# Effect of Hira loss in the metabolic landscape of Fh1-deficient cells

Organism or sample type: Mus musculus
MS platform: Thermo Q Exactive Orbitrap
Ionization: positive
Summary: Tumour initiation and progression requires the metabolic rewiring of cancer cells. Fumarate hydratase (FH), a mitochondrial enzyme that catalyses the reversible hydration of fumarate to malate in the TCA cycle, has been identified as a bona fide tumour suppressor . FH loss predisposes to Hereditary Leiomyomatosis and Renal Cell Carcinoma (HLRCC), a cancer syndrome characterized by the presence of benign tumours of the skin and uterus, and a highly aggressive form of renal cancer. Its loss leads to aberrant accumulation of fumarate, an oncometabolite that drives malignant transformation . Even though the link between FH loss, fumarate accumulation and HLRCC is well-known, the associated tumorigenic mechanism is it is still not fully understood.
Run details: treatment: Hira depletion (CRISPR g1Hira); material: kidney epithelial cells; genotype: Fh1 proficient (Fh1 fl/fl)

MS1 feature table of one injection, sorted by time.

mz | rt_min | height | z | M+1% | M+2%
260.196 | 11.88 | 2.7e5 | - | - | -
248.087 | 11.90 | 3.6e5 | - | - | -
251.069 | 11.90 | 2.4e5 | - | - | -
98.984 | 11.92 | 9.1e5 | - | - | -
79.021 | 11.94 | 2.5e6 | - | - | -
112.087 | 11.94 | 2.3e6 | - | - | -
146.980 | 11.94 | 1.6e6 | - | - | -
88.076 | 11.94 | 1.5e6 | - | - | -
84.044 | 11.94 | 2.9e5 | - | - | -
324.059 | 11.96 | 3.5e5 | - | - | -
250.988 | 11.96 | 3.4e5 | - | - | -
338.076 | 11.98 | 2.7e6 | 1 | 9 | -
130.050 | 12.02 | 2.7e6 | - | - | -
276.155 | 12.04 | 3.6e5 | - | - | -
98.984 | 12.05 | 6.9e5 | - | - | -
391.284 | 12.05 | 3.9e5 | - | - | -
205.082 | 12.07 | 9.7e5 | - | - | -
88.076 | 12.09 | 2.6e6 | - | - | -
120.065 | 12.09 | 1.6e6 | - | - | -
438.842 | 12.09 | 7.3e5 | - | - | -
141.066 | 12.09 | 6.8e5 | - | - | -
263.053 | 12.09 | 3.7e5 | - | - | -
84.044 | 12.09 | 3.3e5 | - | - | -
91.054 | 12.09 | 2.8e5 | - | - | -
114.055 | 12.09 | 2.8e5 | - | - | -
106.086 | 12.09 | 2.7e5 | - | - | -
136.062 | 12.11 | 1.1e6 | - | - | -
129.102 | 12.13 | 4.1e5 | - | - | -
492.007 | 12.17 | 3.9e5 | - | - | -
84.044 | 12.17 | 2.9e5 | - | - | -
243.026 | 12.21 | 4.6e5 | - | - | -
261.037 | 12.23 | 3.3e5 | - | - | -
130.050 | 12.25 | 2.8e6 | - | - | -
358.876 | 12.25 | 2.5e5 | - | - | -
79.021 | 12.27 | 2.9e6 | - | - | -
191.066 | 12.27 | 1.4e6 | - | - | -
286.201 | 12.27 | 3.3e5 | - | - | -
206.152 | 12.29 | 1.2e6 | 2 | 27 | -
205.154 | 12.29 | 1.0e6 | - | - | -
160.076 | 12.29 | 6.6e5 | - | - | -
291.129 | 12.32 | 8.2e5 | - | - | -
273.037 | 12.32 | 3.7e5 | - | - | -
297.159 | 12.32 | 3.2e5 | - | - | -
484.276 | 12.32 | 2.7e5 | - | - | -
218.102 | 12.32 | 2.5e5 | - | - | -
257.149 | 12.34 | 1.4e6 | - | - | -
395.160 | 12.34 | 8.7e5 | - | - | -
589.043 | 12.34 | 5.8e5 | - | - | -
228.123 | 12.34 | 5.3e5 | - | - | -
500.022 | 12.34 | 3.3e5 | - | - | -
170.057 | 12.34 | 3.0e5 | - | - | -
665.037 | 12.34 | 3.0e5 | - | - | -
394.188 | 12.34 | 2.4e5 | - | - | -
246.133 | 12.36 | 2.7e5 | - | - | -
567.061 | 12.38 | 5.5e5 | - | - | -
212.115 | 12.38 | 3.2e5 | - | - | -
382.200 | 12.38 | 2.9e5 | - | - | -
88.039 | 12.44 | 3.0e5 | - | - | -
186.016 | 12.46 | 2.6e6 | - | - | -
207.998 | 12.46 | 3.4e5 | - | - | -
177.051 | 12.48 | 1.7e6 | - | - | -
164.128 | 12.48 | 1.5e6 | - | - | -
175.144 | 12.48 | 1.2e6 | - | - | -
779.485 | 12.48 | 3.6e5 | - | - | -
120.081 | 12.48 | 2.9e5 | - | - | -
180.102 | 12.48 | 2.8e5 | - | - | -
112.076 | 12.48 | 2.7e5 | - | - | -
372.065 | 12.48 | 2.5e5 | - | - | -
79.021 | 12.50 | 2.5e6 | - | - | -
134.045 | 12.50 | 1.0e6 | - | - | -
98.983 | 12.50 | 6.5e5 | - | - | -
364.064 | 12.50 | 3.5e5 | - | - | -
125.107 | 12.50 | 3.3e5 | - | - | -
198.124 | 12.50 | 2.5e5 | - | - | -
155.081 | 12.50 | 2.5e5 | - | - | -
244.118 | 12.52 | 3.1e5 | - | - | -
171.149 | 12.54 | 5.4e5 | - | - | -
427.094 | 12.56 | 2.9e6 | 1 | 17 | 8
103.086 | 12.56 | 3.8e5 | - | - | -
383.217 | 12.58 | 2.0e6 | - | - | -
184.082 | 12.58 | 4.5e5 | - | - | -
86.071 | 12.58 | 3.6e5 | - | - | -
332.185 | 12.58 | 3.1e5 | - | - | -
215.094 | 12.59 | 1.8e6 | - | - | -
327.596 | 12.59 | 6.6e5 | 2 | 34 | -
127.039 | 12.59 | 3.0e5 | - | - | -
610.183 | 12.59 | 2.6e5 | - | - | -
136.062 | 12.61 | 1.5e6 | - | - | -
559.158 | 12.61 | 5.4e5 | - | - | -
261.037 | 12.61 | 5.4e5 | - | - | -
719.089 | 12.63 | 6.9e5 | - | - | -
529.970 | 12.63 | 4.9e5 | - | - | -
225.015 | 12.63 | 4.9e5 | - | - | -
243.026 | 12.63 | 4.2e5 | - | - | -
375.114 | 12.63 | 4.0e5 | - | - | -
139.018 | 12.63 | 3.1e5 | - | - | -
126.999 | 12.63 | 2.5e5 | - | - | -
525.029 | 12.65 | 9.9e5 | 1 | 21 | -
570.998 | 12.65 | 6.3e5 | - | - | -
278.063 | 12.65 | 6.3e5 | - | - | -
98.983 | 12.65 | 5.9e5 | - | - | -
212.115 | 12.65 | 5.0e5 | - | - | -
380.173 | 12.65 | 4.1e5 | - | - | -
123.040 | 12.65 | 3.0e5 | - | - | -
438.178 | 12.65 | 2.7e5 | - | - | -
79.021 | 12.67 | 2.6e6 | - | - | -
212.103 | 12.69 | 2.9e6 | - | - | -
212.109 | 12.69 | 1.4e6 | 1 | 14 | -
184.081 | 12.69 | 3.9e5 | - | - | -
169.097 | 12.69 | 3.6e5 | - | - | -
213.094 | 12.71 | 2.2e6 | - | - | -
442.146 | 12.71 | 1.5e6 | 1 | 19 | -
195.088 | 12.71 | 6.7e5 | - | - | -
365.206 | 12.71 | 6.4e5 | - | - | -
277.102 | 12.71 | 6.1e5 | - | - | -
212.075 | 12.71 | 4.7e5 | - | - | -
353.206 | 12.71 | 4.1e5 | - | - | -
212.117 | 12.71 | 3.9e5 | - | - | -
347.149 | 12.71 | 3.2e5 | - | - | -
396.167 | 12.71 | 3.1e5 | - | - | -
130.159 | 12.71 | 2.6e5 | - | - | -
199.108 | 12.71 | 2.6e5 | - | - | -
239.148 | 12.71 | 2.5e5 | - | - | -
212.087 | 12.73 | 2.9e6 | - | - | -
400.244 | 12.73 | 2.3e6 | - | - | -
529.986 | 12.73 | 6.8e5 | - | - | -
372.544 | 12.73 | 3.5e5 | - | - | -
295.093 | 12.73 | 3.1e5 | - | - | -
567.969 | 12.73 | 2.7e5 | - | - | -
744.081 | 12.75 | 5.2e5 | 1 | 44 | -
212.111 | 12.77 | 7.4e5 | - | - | -
627.947 | 12.77 | 2.5e5 | - | - | -
305.097 | 12.81 | 9.5e5 | - | - | -
714.558 | 12.81 | 4.0e5 | - | - | -
172.060 | 12.81 | 3.0e5 | - | - | -
438.842 | 12.81 | 2.8e5 | - | - | -
212.072 | 12.83 | 3.4e5 | - | - | -
254.994 | 12.83 | 2.5e5 | - | - | -
779.606 | 12.85 | 3.9e5 | - | - | -
137.071 | 12.89 | 1.2e6 | - | - | -
714.724 | 12.89 | 3.3e5 | - | - | -
125.107 | 12.89 | 3.3e5 | - | - | -
188.116 | 12.90 | 9.4e5 | - | - | -
217.107 | 12.90 | 4.7e5 | - | - | -
375.223 | 12.90 | 4.1e5 | - | - | -
79.021 | 12.92 | 2.7e6 | - | - | -
779.608 | 12.94 | 6.2e5 | - | - | -
212.062 | 12.94 | 2.5e5 | - | - | -
404.025 | 12.96 | 8.2e5 | - | - | -
205.154 | 12.96 | 2.6e5 | - | - | -
170.081 | 12.96 | 2.4e5 | - | - | -
95.060 | 12.98 | 2.9e6 | - | - | -
384.221 | 12.98 | 4.7e5 | - | - | -
291.082 | 12.98 | 2.8e5 | - | - | -
715.141 | 12.98 | 2.7e5 | - | - | -
831.278 | 13.00 | 2.5e5 | - | - | -
714.809 | 13.02 | 5.8e5 | - | - | -
158.081 | 13.02 | 4.8e5 | - | - | -
146.081 | 13.02 | 4.1e5 | - | - | -
172.097 | 13.02 | 3.5e5 | - | - | -
117.066 | 13.02 | 3.5e5 | - | - | -
161.092 | 13.02 | 3.3e5 | - | - | -
136.087 | 13.02 | 3.0e5 | - | - | -
84.044 | 13.02 | 3.0e5 | - | - | -
212.121 | 13.02 | 2.4e5 | - | - | -
214.646 | 13.04 | 2.5e6 | 2 | 22 | -
146.980 | 13.04 | 1.9e6 | - | - | -
149.023 | 13.04 | 1.0e6 | - | - | -
144.065 | 13.04 | 6.7e5 | - | - | -
168.069 | 13.04 | 5.8e5 | - | - | -
167.101 | 13.04 | 3.9e5 | - | - | -
444.031 | 13.04 | 3.8e5 | - | - | -
205.143 | 13.04 | 3.8e5 | - | - | -
138.068 | 13.04 | 3.6e5 | - | - | -
184.082 | 13.04 | 3.0e5 | - | - | -
232.117 | 13.04 | 3.0e5 | - | - | -
198.124 | 13.04 | 2.9e5 | - | - | -
212.014 | 13.04 | 2.8e5 | - | - | -
247.094 | 13.06 | 2.6e5 | - | - | -
226.107 | 13.08 | 3.5e5 | - | - | -
659.822 | 13.08 | 2.6e5 | - | - | -
277.103 | 13.12 | 7.8e5 | - | - | -
212.126 | 13.12 | 3.3e5 | - | - | -
164.128 | 13.12 | 2.4e5 | - | - | -
746.097 | 13.14 | 1.1e6 | 1 | 32 | -
212.061 | 13.14 | 4.1e5 | - | - | -
364.202 | 13.14 | 3.6e5 | - | - | -
212.132 | 13.14 | 3.5e5 | - | - | -
831.110 | 13.14 | 3.2e5 | - | - | -
212.067 | 13.14 | 3.0e5 | - | - | -
355.018 | 13.14 | 2.9e5 | - | - | -
830.860 | 13.16 | 4.3e5 | - | - | -
659.668 | 13.16 | 3.8e5 | - | - | -
369.249 | 13.18 | 1.7e6 | 1 | 25 | -
291.640 | 13.18 | 3.0e5 | - | - | -
79.021 | 13.20 | 2.5e6 | - | - | -
185.128 | 13.20 | 9.4e5 | 2 | 24 | -
168.989 | 13.20 | 3.2e5 | - | - | -
406.189 | 13.20 | 2.4e5 | - | - | -
245.076 | 13.22 | 8.9e5 | - | - | -
779.426 | 13.22 | 3.7e5 | - | - | -
332.185 | 13.22 | 3.1e5 | - | - | -
857.466 | 13.22 | 2.8e5 | - | - | -
212.056 | 13.22 | 2.6e5 | - | - | -
779.517 | 13.23 | 5.9e5 | - | - | -
474.174 | 13.23 | 3.7e5 | - | - | -
336.180 | 13.23 | 2.9e5 | - | - | -
224.185 | 13.23 | 2.5e5 | - | - | -
249.072 | 13.25 | 6.3e5 | - | - | -
288.144 | 13.25 | 3.7e5 | - | - | -
467.996 | 13.25 | 2.7e5 | - | - | -
779.699 | 13.27 | 8.6e5 | - | - | -
779.972 | 13.31 | 4.8e5 | - | - | -
715.226 | 13.31 | 3.5e5 | - | - | -
168.113 | 13.31 | 2.7e5 | - | - | -
370.233 | 13.31 | 2.7e5 | - | - | -
143.081 | 13.33 | 2.9e6 | - | - | -
130.050 | 13.33 | 2.2e6 | - | - | -
74.097 | 13.33 | 2.1e6 | - | - | -
102.128 | 13.33 | 1.9e6 | - | - | -
120.065 | 13.33 | 1.8e6 | - | - | -
114.091 | 13.33 | 1.6e6 | - | - | -
202.647 | 13.33 | 7.8e5 | - | - | -
129.066 | 13.33 | 6.4e5 | - | - | -
100.112 | 13.33 | 6.1e5 | - | - | -
139.050 | 13.33 | 5.2e5 | - | - | -
142.086 | 13.33 | 4.8e5 | - | - | -
715.058 | 13.33 | 4.3e5 | - | - | -
82.053 | 13.33 | 4.1e5 | - | - | -
102.091 | 13.33 | 3.9e5 | - | - | -
86.096 | 13.33 | 3.6e5 | - | - | -
91.054 | 13.33 | 3.6e5 | - | - | -
86.071 | 13.33 | 3.3e5 | - | - | -
99.055 | 13.33 | 3.3e5 | - | - | -
136.087 | 13.33 | 2.9e5 | - | - | -
106.086 | 13.33 | 2.7e5 | - | - | -
138.066 | 13.33 | 2.5e5 | - | - | -
705.795 | 13.35 | 4.2e5 | - | - | -
779.791 | 13.37 | 6.6e5 | - | - | -
212.128 | 13.37 | 2.7e5 | - | - | -
714.808 | 13.39 | 1.1e6 | - | - | -
404.286 | 13.39 | 2.5e5 | - | - | -
714.557 | 13.41 | 1.2e6 | 3 | 68 | -
744.860 | 13.41 | 4.3e5 | - | - | -
706.224 | 13.43 | 1.6e6 | - | - | -
714.641 | 13.43 | 1.5e6 | - | - | -
779.425 | 13.43 | 1.1e6 | - | - | -
714.974 | 13.43 | 7.9e5 | - | - | -
744.587 | 13.43 | 4.7e5 | - | - | -
344.227 | 13.43 | 3.0e5 | - | - | -
706.797 | 13.43 | 2.5e5 | - | - | -
618.573 | 13.45 | 3.9e5 | - | - | -
396.168 | 13.45 | 2.5e5 | - | - | -
502.002 | 13.47 | 2.5e6 | 1 | 14 | -
714.724 | 13.47 | 1.3e6 | - | - | -
484.975 | 13.47 | 1.3e6 | 1 | 13 | -
744.676 | 13.47 | 5.8e5 | - | - | -
243.158 | 13.49 | 9.5e5 | 2 | 24 | -
660.055 | 13.49 | 4.5e5 | - | - | -
705.795 | 13.51 | 8.2e5 | - | - | -
779.515 | 13.51 | 8.2e5 | - | - | -
444.031 | 13.51 | 5.1e5 | - | - | -
824.093 | 13.51 | 3.5e5 | - | - | -
831.362 | 13.51 | 3.2e5 | - | - | -
706.081 | 13.53 | 1.9e6 | - | - | -
779.425 | 13.53 | 6.6e5 | - | - | -
714.390 | 13.53 | 5.7e5 | 2 | 135 | -
506.958 | 13.53 | 4.5e5 | - | - | -
306.075 | 13.53 | 2.6e5 | - | - | -
618.198 | 13.55 | 2.1e6 | - | - | -
255.097 | 13.55 | 1.4e6 | - | - | -
706.654 | 13.55 | 6.3e5 | - | - | -
659.746 | 13.55 | 4.2e5 | - | - | -
79.021 | 13.56 | 2.7e6 | - | - | -
706.367 | 13.56 | 1.5e6 | - | - | -
715.142 | 13.56 | 4.5e5 | - | - | -
714.474 | 13.58 | 1.0e6 | - | - | -
715.059 | 13.58 | 5.6e5 | - | - | -
706.510 | 13.60 | 1.2e6 | - | - | -
617.696 | 13.60 | 9.8e5 | - | - | -
823.426 | 13.60 | 5.8e5 | 3 | 93 | -
779.334 | 13.60 | 5.0e5 | - | - | -
767.487 | 13.60 | 3.6e5 | - | - | -
549.509 | 13.60 | 2.6e5 | - | - | -
212.058 | 13.60 | 2.4e5 | - | - | -
779.243 | 13.62 | 2.5e5 | - | - | -
401.247 | 13.64 | 5.4e5 | - | - | -
183.078 | 13.64 | 3.4e5 | - | - | -
823.258 | 13.64 | 3.3e5 | 2 | 160 | -
857.466 | 13.64 | 2.6e5 | - | - | -
618.072 | 13.66 | 2.5e6 | - | - | -
617.822 | 13.66 | 2.0e6 | - | - | -
744.769 | 13.66 | 2.9e5 | - | - | -
79.021 | 13.68 | 2.9e6 | - | - | -
705.938 | 13.68 | 1.6e6 | - | - | -
831.111 | 13.68 | 9.2e5 | - | - | -
659.822 | 13.68 | 6.3e5 | - | - | -
823.927 | 13.68 | 3.9e5 | - | - | -
830.859 | 13.68 | 3.7e5 | 3 | 204 | -
767.178 | 13.68 | 2.9e5 | - | - | -
857.567 | 13.68 | 2.6e5 | - | - | -
779.608 | 13.70 | 9.6e5 | - | - | -
618.698 | 13.70 | 3.1e5 | - | - | -
618.323 | 13.72 | 1.4e6 | - | - | -
180.102 | 13.72 | 2.4e5 | - | - | -
830.775 | 13.74 | 3.1e5 | - | - | -
95.060 | 13.76 | 2.9e6 | - | - | -
212.060 | 13.76 | 3.4e5 | - | - | -
830.861 | 13.82 | 4.2e5 | - | - | -
212.078 | 13.84 | 5.9e5 | - | - | -
830.943 | 13.84 | 5.9e5 | 3 | 112 | -
857.668 | 13.84 | 3.4e5 | - | - | -
483.991 | 13.86 | 1.1e6 | - | - | -
618.448 | 13.86 | 9.5e5 | - | - | -
659.669 | 13.86 | 3.0e5 | - | - | -
619.946 | 13.86 | 2.5e5 | - | - | -
161.128 | 13.88 | 2.9e6 | 1 | 8 | -
116.071 | 13.88 | 1.4e6 | - | - | -
133.097 | 13.88 | 8.1e5 | - | - | -
831.026 | 13.88 | 7.9e5 | - | - | -
144.102 | 13.88 | 6.4e5 | - | - | -
372.215 | 13.88 | 3.4e5 | - | - | -
91.054 | 13.88 | 2.6e5 | - | - | -
715.140 | 13.90 | 2.7e5 | - | - | -
424.101 | 13.92 | 4.5e5 | - | - | -
831.444 | 13.93 | 2.9e5 | - | - | -
831.363 | 13.97 | 3.6e5 | - | - | -
779.242 | 13.97 | 2.8e5 | - | - | -
110.060 | 13.97 | 2.4e5 | - | - | -
250.038 | 14.01 | 5.5e5 | - | - | -
98.984 | 14.01 | 4.4e5 | - | - | -
432.280 | 14.01 | 2.6e5 | - | - | -
188.175 | 14.05 | 6.9e5 | - | - | -
823.593 | 14.05 | 5.6e5 | 2 | 50 | -
714.641 | 14.07 | 1.2e6 | - | - | -
830.860 | 14.09 | 5.9e5 | - | - | -
830.777 | 14.09 | 2.6e5 | - | - | -
216.632 | 14.13 | 2.6e6 | 2 | 19 | -
422.035 | 14.13 | 5.0e5 | - | - | -
603.023 | 14.13 | 4.3e5 | - | - | -
857.367 | 14.13 | 3.3e5 | - | - | -
598.067 | 14.15 | 1.6e6 | 1 | 22 | -
706.510 | 14.15 | 6.8e5 | - | - | -
405.009 | 14.15 | 5.0e5 | - | - | -
432.256 | 14.15 | 3.9e5 | - | - | -
414.259 | 14.15 | 3.8e5 | - | - | -
620.072 | 14.15 | 3.6e5 | - | - | -
123.594 | 14.15 | 3.3e5 | - | - | -
122.081 | 14.15 | 2.7e5 | - | - | -
767.259 | 14.17 | 3.2e5 | - | - | -
714.889 | 14.23 | 6.1e5 | - | - | -
779.516 | 14.23 | 4.8e5 | - | - | -
767.104 | 14.23 | 2.5e5 | - | - | -
388.253 | 14.25 | 2.5e5 | - | - | -
212.128 | 14.28 | 2.4e5 | - | - | -
831.027 | 14.32 | 6.4e5 | - | - | -
142.948 | 14.32 | 2.9e5 | - | - | -
830.944 | 14.38 | 5.0e5 | - | - | -
156.138 | 14.38 | 3.5e5 | - | - | -
124.087 | 14.40 | 2.8e6 | - | - | -
185.092 | 14.40 | 4.3e5 | - | - | -
831.360 | 14.40 | 3.3e5 | - | - | -
619.821 | 14.40 | 3.1e5 | - | - | -
830.694 | 14.40 | 2.6e5 | 2 | 132 | -
88.076 | 14.48 | 1.7e6 | - | - | -
98.983 | 14.48 | 6.9e5 | - | - | -
831.109 | 14.50 | 5.7e5 | - | - | -
212.059 | 14.52 | 2.8e5 | - | - | -
714.808 | 14.56 | 4.6e5 | - | - | -
519.178 | 14.58 | 7.5e5 | - | - | -
714.724 | 14.58 | 5.0e5 | - | - | -
523.997 | 14.58 | 3.9e5 | - | - | -
714.892 | 14.58 | 3.1e5 | - | - | -
84.081 | 14.62 | 8.4e5 | - | - | -
198.124 | 14.62 | 3.7e5 | - | - | -
336.180 | 14.64 | 3.1e5 | - | - | -
446.167 | 14.64 | 2.8e5 | - | - | -
270.148 | 14.65 | 1.8e6 | 1 | 17 | -
382.200 | 14.65 | 8.1e5 | - | - | -
230.635 | 14.65 | 3.0e5 | - | - | -
212.131 | 14.65 | 2.9e5 | - | - | -
79.021 | 14.67 | 2.9e6 | - | - | -
129.102 | 14.67 | 1.2e6 | - | - | -
830.943 | 14.67 | 9.7e5 | - | - | -
146.165 | 14.67 | 9.4e5 | - | - | -
399.144 | 14.67 | 7.7e5 | 1 | 21 | -
169.094 | 14.67 | 6.6e5 | - | - | -
831.026 | 14.67 | 6.5e5 | - | - | -
323.174 | 14.67 | 5.2e5 | - | - | -
148.110 | 14.67 | 4.6e5 | - | - | -
714.974 | 14.67 | 4.6e5 | - | - | -
340.190 | 14.67 | 3.9e5 | - | - | -
196.080 | 14.67 | 3.8e5 | - | - | -
137.115 | 14.67 | 3.7e5 | - | - | -
316.161 | 14.67 | 3.1e5 | - | - | -
325.160 | 14.67 | 2.7e5 | - | - | -
89.549 | 14.67 | 2.7e5 | - | - | -
621.317 | 14.67 | 2.6e5 | - | - | -
191.102 | 14.67 | 2.4e5 | - | - | -
88.076 | 14.69 | 1.8e6 | - | - | -
